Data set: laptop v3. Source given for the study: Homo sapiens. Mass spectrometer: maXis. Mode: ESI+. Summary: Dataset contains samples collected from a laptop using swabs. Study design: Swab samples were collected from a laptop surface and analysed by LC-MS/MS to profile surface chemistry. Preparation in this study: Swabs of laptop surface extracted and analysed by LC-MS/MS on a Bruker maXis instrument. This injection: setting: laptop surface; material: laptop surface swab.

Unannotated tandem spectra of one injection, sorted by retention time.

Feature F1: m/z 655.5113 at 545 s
158.9660 ... 168;
249.9252 ... 105;
265.9625 ... 121;
297.1281 ... 117;
313.2017 ... 105;
345.1952 ... 137;
361.2206 ... 141;
564.3826 ... 117;
653.5200 ... 126;
655.5131 ... 999

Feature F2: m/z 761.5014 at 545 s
430.9275 ... 71;
706.9724 ... 71;
727.5098 ... 999;
728.0085 ... 656;
728.5114 ... 269;
729.0059 ... 164;
729.5142 ... 72;
757.5833 ... 91;
758.5693 ... 121;
759.5493 ... 92

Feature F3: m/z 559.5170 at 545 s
189.0464 ... 103;
226.9472 ... 87;
251.9663 ... 87;
293.0395 ... 105;
323.8340 ... 89;
325.1916 ... 100;
358.1020 ... 91;
489.0379 ... 107;
557.5143 ... 114;
559.5181 ... 999

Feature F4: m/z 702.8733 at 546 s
158.9627 ... 146;
226.9510 ... 999;
265.9662 ... 103;
294.9414 ... 133;
362.9267 ... 237;
364.9222 ... 108;
430.9138 ... 126;
668.4565 ... 86;
699.0027 ... 85;
700.5254 ... 154

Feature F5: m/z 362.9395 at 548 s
129.9891 ... 572;
149.0372 ... 391;
158.9634 ... 999;
161.0228 ... 434;
226.9523 ... 833;
226.9805 ... 376;
243.0975 ... 427;
244.0966 ... 391;
317.2689 ... 355;
360.1966 ... 348

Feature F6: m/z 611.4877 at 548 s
129.9936 ... 129;
200.9483 ... 121;
282.2947 ... 124;
302.1563 ... 149;
317.1735 ... 121;
609.3512 ... 119;
609.3979 ... 149;
609.4464 ... 156;
609.7512 ... 257;
611.4844 ... 999

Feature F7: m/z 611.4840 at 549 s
115.0471 ... 82;
133.9912 ... 80;
275.1541 ... 79;
391.2552 ... 77;
439.3341 ... 80;
572.3929 ... 82;
609.4108 ... 102;
609.4919 ... 91;
609.7405 ... 91;
611.4886 ... 999

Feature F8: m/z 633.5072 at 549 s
129.9876 ... 139;
158.9637 ... 362;
226.9512 ... 999;
228.9578 ... 145;
317.1673 ... 145;
321.2473 ... 139;
347.2210 ... 277;
630.4642 ... 177;
631.4868 ... 151;
633.5056 ... 696

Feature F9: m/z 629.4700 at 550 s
147.0050 ... 154;
158.9646 ... 225;
187.0881 ... 151;
226.9486 ... 231;
317.1728 ... 999;
318.1739 ... 271;
347.2204 ... 163;
559.3768 ... 157;
629.4644 ... 265;
629.4736 ... 340

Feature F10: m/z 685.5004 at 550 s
226.9511 ... 94;
259.1662 ... 87;
263.1243 ... 77;
375.2052 ... 81;
401.2310 ... 999;
402.2278 ... 330;
648.1002 ... 81;
667.1404 ... 85;
682.5288 ... 89;
685.5051 ... 264

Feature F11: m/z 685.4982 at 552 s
158.9605 ... 143;
201.1457 ... 96;
226.9472 ... 275;
362.9227 ... 108;
401.2305 ... 999;
402.2334 ... 158;
403.2303 ... 112;
538.3767 ... 104;
683.4164 ... 116;
685.5045 ... 370

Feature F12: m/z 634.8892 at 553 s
158.9661 ... 195;
226.9538 ... 999;
265.9696 ... 176;
347.2148 ... 107;
362.9238 ... 359;
430.9083 ... 107;
430.9170 ... 110;
631.4182 ... 173;
631.4880 ... 221;
631.9451 ... 120

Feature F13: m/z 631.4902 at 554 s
226.9520 ... 999;
265.9586 ... 182;
294.9413 ... 236;
317.1694 ... 377;
362.9248 ... 307;
375.2654 ... 184;
430.9078 ... 193;
629.4099 ... 191;
629.4724 ... 534;
631.4877 ... 619

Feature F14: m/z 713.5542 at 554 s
117.0909 ... 457;
129.9883 ... 568;
226.9496 ... 999;
265.9604 ... 855;
401.2436 ... 940;
429.2587 ... 584;
437.9020 ... 474;
710.5641 ... 500;
711.4515 ... 534;
711.5004 ... 568

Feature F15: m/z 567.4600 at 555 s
90.9738 ... 97;
158.9650 ... 327;
161.0153 ... 89;
226.9510 ... 404;
265.9576 ... 91;
294.9368 ... 97;
307.1994 ... 91;
321.1769 ... 82;
565.3272 ... 95;
567.4620 ... 999

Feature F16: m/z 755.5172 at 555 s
226.8208 ... 139;
226.9523 ... 402;
430.9013 ... 205;
481.3071 ... 146;
712.4074 ... 153;
720.0023 ... 153;
751.4738 ... 144;
752.7837 ... 142;
753.6226 ... 144;
755.5200 ... 999

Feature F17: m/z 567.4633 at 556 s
123.1159 ... 113;
158.9638 ... 398;
180.1480 ... 106;
198.9971 ... 106;
204.1918 ... 113;
226.9540 ... 837;
323.0579 ... 113;
325.1987 ... 108;
397.0075 ... 118;
567.4648 ... 999

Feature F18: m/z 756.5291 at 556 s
226.9496 ... 273;
265.9617 ... 118;
274.7358 ... 92;
430.9160 ... 91;
498.8968 ... 88;
719.4822 ... 87;
728.0263 ... 111;
753.0462 ... 96;
754.6407 ... 153;
756.5282 ... 999

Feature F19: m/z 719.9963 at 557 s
226.9520 ... 802;
362.9140 ... 374;
401.9235 ... 429;
447.9019 ... 386;
688.0619 ... 398;
700.4754 ... 429;
716.8882 ... 453;
717.5336 ... 564;
718.4734 ... 386;
719.9983 ... 999

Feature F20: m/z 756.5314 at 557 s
158.9632 ... 40;
226.9550 ... 155;
265.9621 ... 68;
362.9285 ... 46;
419.2523 ... 39;
741.6101 ... 41;
752.7415 ... 39;
753.5828 ... 44;
754.5811 ... 43;
756.5288 ... 999

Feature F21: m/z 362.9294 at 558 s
98.9537 ... 184;
158.9623 ... 999;
159.9677 ... 204;
163.0583 ... 249;
181.8254 ... 184;
207.0604 ... 179;
226.9519 ... 363;
228.9675 ... 204;
243.1046 ... 322;
361.2662 ... 179

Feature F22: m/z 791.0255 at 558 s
158.9664 ... 238;
226.9545 ... 300;
362.9248 ... 320;
430.9070 ... 209;
447.9314 ... 207;
720.5524 ... 243;
755.5289 ... 269;
756.5316 ... 999;
757.0299 ... 555;
757.5400 ... 232

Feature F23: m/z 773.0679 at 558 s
158.9622 ... 242;
226.9517 ... 999;
265.9627 ... 160;
294.9455 ... 169;
362.9278 ... 621;
430.9157 ... 427;
498.9130 ... 138;
498.9705 ... 136;
771.5628 ... 265;
773.0694 ... 298

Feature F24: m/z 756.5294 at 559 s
226.9537 ... 81;
265.9657 ... 59;
362.9275 ... 42;
411.3787 ... 35;
719.4962 ... 39;
720.4948 ... 26;
752.5506 ... 42;
753.0034 ... 27;
754.2043 ... 27;
756.5303 ... 999

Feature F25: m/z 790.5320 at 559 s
190.9790 ... 191;
226.9528 ... 674;
265.9699 ... 369;
362.9312 ... 288;
741.8790 ... 215;
756.5259 ... 999;
757.0286 ... 858;
757.5356 ... 530;
788.0663 ... 268;
789.0248 ... 241

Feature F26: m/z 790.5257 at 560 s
226.9525 ... 386;
265.9588 ... 193;
362.9250 ... 172;
756.5251 ... 999;
757.0290 ... 943;
757.5319 ... 399;
757.5959 ... 227;
758.0376 ... 230;
787.5630 ... 254;
788.6382 ... 177

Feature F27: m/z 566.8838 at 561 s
148.1602 ... 136;
158.9631 ... 506;
226.9517 ... 999;
275.1249 ... 116;
283.1594 ... 145;
294.9434 ... 109;
362.9319 ... 407;
525.3314 ... 103;
530.3978 ... 109;
566.8843 ... 103

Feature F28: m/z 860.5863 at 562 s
158.9625 ... 131;
226.9513 ... 223;
265.9568 ... 123;
469.9131 ... 203;
748.0122 ... 128;
792.5915 ... 999;
792.6733 ... 126;
793.5994 ... 561;
794.5963 ... 124;
794.6115 ... 121

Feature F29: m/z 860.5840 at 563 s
226.9541 ... 82;
388.8388 ... 77;
401.9328 ... 80;
690.9277 ... 73;
756.5274 ... 96;
792.6001 ... 999;
793.5991 ... 341;
794.5943 ... 216;
814.5804 ... 73;
857.6183 ... 86

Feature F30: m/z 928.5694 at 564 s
129.9869 ... 180;
216.9192 ... 185;
226.9574 ... 340;
469.9154 ... 165;
482.3031 ... 222;
647.3959 ... 222;
792.5985 ... 999;
793.5921 ... 445;
794.6100 ... 180;
925.6350 ... 252

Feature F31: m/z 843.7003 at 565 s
129.9882 ... 215;
158.9637 ... 183;
223.1347 ... 110;
226.9528 ... 302;
433.3412 ... 999;
434.3496 ... 363;
435.3511 ... 136;
451.3518 ... 122;
757.0357 ... 175;
757.5446 ... 112

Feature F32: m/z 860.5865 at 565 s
226.9548 ... 391;
266.9651 ... 116;
311.0172 ... 123;
596.4177 ... 131;
603.4278 ... 116;
719.5136 ... 125;
756.5217 ... 114;
792.5938 ... 999;
793.6018 ... 284;
830.6148 ... 188

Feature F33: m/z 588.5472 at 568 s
158.9645 ... 671;
161.9683 ... 686;
265.9619 ... 820;
300.8864 ... 641;
333.2016 ... 999;
338.1006 ... 656;
357.8202 ... 686;
483.6579 ... 671;
553.8514 ... 880;
586.4517 ... 835

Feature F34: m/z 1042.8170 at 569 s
226.9531 ... 999;
265.9526 ... 274;
362.9271 ... 654;
430.9171 ... 595;
498.9016 ... 592;
566.8879 ... 349;
634.8720 ... 370;
702.8724 ... 301;
702.9214 ... 277;
703.8674 ... 329

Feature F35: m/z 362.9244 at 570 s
90.9834 ... 204;
129.9893 ... 230;
158.9656 ... 834;
226.9514 ... 999;
228.0325 ... 226;
242.8775 ... 221;
243.1074 ... 365;
290.6955 ... 265;
317.2020 ... 217;
319.1635 ... 204

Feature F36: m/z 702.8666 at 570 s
158.9630 ... 530;
226.9528 ... 999;
227.9552 ... 158;
294.9366 ... 110;
362.9270 ... 126;
364.2464 ... 110;
365.1410 ... 138;
430.9168 ... 164;
677.4911 ... 113;
678.1255 ... 100

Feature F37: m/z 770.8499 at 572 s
158.9646 ... 132;
226.9524 ... 999;
227.9538 ... 159;
262.2576 ... 167;
362.9274 ... 874;
430.9109 ... 698;
498.8941 ... 248;
566.8931 ... 162;
572.5404 ... 228;
634.8843 ... 153

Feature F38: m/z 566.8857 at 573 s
129.9900 ... 145;
158.9637 ... 785;
159.9680 ... 145;
226.9539 ... 999;
227.9457 ... 188;
228.9585 ... 145;
283.2751 ... 153;
294.9559 ... 182;
366.8967 ... 139;
492.2713 ... 174

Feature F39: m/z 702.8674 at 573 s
90.9780 ... 99;
158.9636 ... 448;
226.8573 ... 61;
226.9526 ... 999;
227.9559 ... 98;
265.9627 ... 95;
294.9466 ... 113;
362.9255 ... 177;
430.9118 ... 67;
586.2354 ... 62

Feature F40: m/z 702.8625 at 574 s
63.9866 ... 77;
90.9796 ... 159;
106.8717 ... 69;
158.9640 ... 473;
226.9521 ... 999;
227.9583 ... 64;
262.9766 ... 65;
362.9228 ... 206;
430.9044 ... 107;
700.4847 ... 63

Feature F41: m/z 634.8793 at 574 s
104.9705 ... 88;
129.9984 ... 81;
158.9648 ... 696;
159.9652 ... 113;
184.8848 ... 87;
226.9534 ... 999;
319.1921 ... 95;
363.9317 ... 87;
411.3021 ... 93;
467.9570 ... 88

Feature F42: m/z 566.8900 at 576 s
58.0698 ... 113;
90.9750 ... 106;
101.9549 ... 115;
158.9666 ... 853;
158.9969 ... 234;
226.9515 ... 999;
282.2817 ... 115;
282.3352 ... 99;
297.1417 ... 128;
436.9709 ... 117

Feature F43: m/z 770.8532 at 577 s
90.9418 ... 42;
158.9652 ... 408;
226.9533 ... 999;
227.9587 ... 67;
228.9602 ... 42;
294.9398 ... 85;
362.9290 ... 110;
364.9304 ... 38;
430.9182 ... 144;
702.8648 ... 39

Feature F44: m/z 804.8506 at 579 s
158.9650 ... 192;
226.9524 ... 999;
294.9361 ... 120;
362.9254 ... 531;
430.9147 ... 600;
498.8976 ... 167;
566.8899 ... 114;
634.8774 ... 218;
702.8637 ... 207;
770.8616 ... 114

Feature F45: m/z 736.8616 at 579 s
158.9638 ... 221;
226.9523 ... 999;
294.9399 ... 79;
362.9282 ... 438;
430.9172 ... 507;
431.9159 ... 99;
498.9009 ... 105;
566.8918 ... 150;
634.8771 ... 162;
702.8645 ... 72

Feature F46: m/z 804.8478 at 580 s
158.9677 ... 294;
226.9524 ... 999;
294.9373 ... 115;
362.9257 ... 587;
363.9307 ... 144;
430.9180 ... 689;
498.9027 ... 313;
566.8922 ... 217;
702.8582 ... 241;
770.8531 ... 245

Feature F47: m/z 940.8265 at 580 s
158.9620 ... 316;
226.9516 ... 999;
227.9543 ... 122;
362.9269 ... 456;
430.9180 ... 622;
498.9087 ... 200;
566.8889 ... 120;
634.8824 ... 213;
702.8577 ... 222;
770.8581 ... 122

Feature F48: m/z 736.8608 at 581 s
158.9630 ... 137;
226.9524 ... 999;
294.9347 ... 111;
362.9261 ... 477;
430.9150 ... 429;
431.9108 ... 83;
498.9040 ... 165;
566.8904 ... 111;
634.8694 ... 79;
702.8558 ... 112

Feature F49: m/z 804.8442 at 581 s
158.9628 ... 258;
226.9526 ... 999;
294.9430 ... 130;
362.9273 ... 391;
430.9126 ... 451;
498.8980 ... 124;
566.8834 ... 114;
634.8766 ... 100;
702.8528 ... 102;
770.8235 ... 91

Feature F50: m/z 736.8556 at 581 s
158.9643 ... 278;
226.9532 ... 999;
294.9426 ... 156;
362.9255 ... 199;
430.9160 ... 494;
431.9256 ... 161;
498.9507 ... 90;
566.8926 ... 109;
627.7173 ... 102;
702.8596 ... 211

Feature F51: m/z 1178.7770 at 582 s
158.9607 ... 495;
226.9515 ... 999;
294.9423 ... 222;
362.9330 ... 491;
430.9166 ... 466;
498.9243 ... 209;
566.8926 ... 282;
634.8892 ... 260;
702.8556 ... 260;
770.8536 ... 216

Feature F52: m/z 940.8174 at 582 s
226.9534 ... 999;
405.1512 ... 287;
430.9128 ... 562;
443.8856 ... 304;
566.8812 ... 339;
634.9016 ... 344;
703.8830 ... 293;
772.9288 ... 316;
800.9855 ... 281;
838.8231 ... 293

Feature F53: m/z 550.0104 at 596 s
115.9591 ... 999;
133.9696 ... 370;
177.9897 ... 236;
322.6857 ... 268;
472.8808 ... 232;
496.4707 ... 248;
508.9792 ... 519;
518.9948 ... 256;
525.9777 ... 362;
526.9940 ... 625

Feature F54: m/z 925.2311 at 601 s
229.9722 ... 43;
319.9957 ... 44;
322.0010 ... 57;
342.0110 ... 55;
566.0840 ... 63;
678.1246 ... 150;
790.1600 ... 112;
791.1659 ... 39;
922.2113 ... 999;
923.2130 ... 296
